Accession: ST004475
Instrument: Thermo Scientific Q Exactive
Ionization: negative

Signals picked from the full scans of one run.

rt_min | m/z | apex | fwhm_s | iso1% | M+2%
17.49 | 124.052 | 1.9e5 | 2 | - | -
17.49 | 269.212 | 1.8e5 | 2 | - | -
17.49 | 278.000 | 1.4e5 | 79 | - | -
17.49 | 297.243 | 1.2e5 | 2 | - | -
17.49 | 271.228 | 1.2e5 | 2 | - | -
17.49 | 164.072 | 8.4e4 | 3 | - | -
17.49 | 159.103 | 7.6e4 | 3 | - | -
17.49 | 224.165 | 7.5e4 | 2 | - | -
17.49 | 390.294 | 6.8e4 | 5 | - | -
17.49 | 173.118 | 5.7e4 | 5 | - | -
17.49 | 348.912 | 5.5e4 | 67 | - | -
17.49 | 227.005 | 4.3e4 | 157 | - | -
17.49 | 197.093 | 3.2e4 | 18 | - | -
17.50 | 96.939 | 6.5e4 | 12 | - | -
17.55 | 253.924 | 5.0e4 | 133 | - | -
17.56 | 234.914 | 3.5e5 | 134 | - | -
17.56 | 312.891 | 9.6e4 | 84 | 15 | -
17.57 | 247.990 | 4.0e4 | 75 | - | -
17.58 | 97.001 | 5.6e4 | 11 | - | -
17.58 | 194.994 | 4.6e4 | 15 | - | -
17.60 | 96.939 | 4.8e4 | 8 | - | -
17.62 | 95.976 | 2.1e5 | 138 | - | -
17.62 | 154.940 | 8.5e4 | 5 | - | -
17.65 | 98.025 | 2.1e5 | 2 | - | -
17.65 | 82.041 | 1.9e5 | 3 | - | -
17.65 | 92.034 | 1.7e5 | 2 | - | -
17.65 | 94.030 | 1.7e5 | 5 | - | -
17.65 | 116.035 | 1.3e5 | 2 | - | -
17.65 | 144.045 | 1.1e5 | 2 | - | -
17.65 | 124.040 | 1.1e5 | 2 | - | -
17.65 | 77.015 | 1.0e5 | 2 | - | -
17.65 | 151.061 | 1.0e5 | 2 | - | -
17.65 | 165.078 | 1.0e5 | 2 | - | -
17.65 | 150.056 | 9.9e4 | 7 | - | -
17.65 | 136.040 | 9.3e4 | 13 | - | -
17.65 | 196.073 | 8.0e4 | 3 | - | -
17.65 | 90.028 | 7.8e4 | 2 | - | -
17.65 | 138.067 | 7.5e4 | 5 | - | -
17.65 | 137.061 | 7.4e4 | 5 | - | -
17.65 | 105.017 | 7.2e4 | 2 | - | -
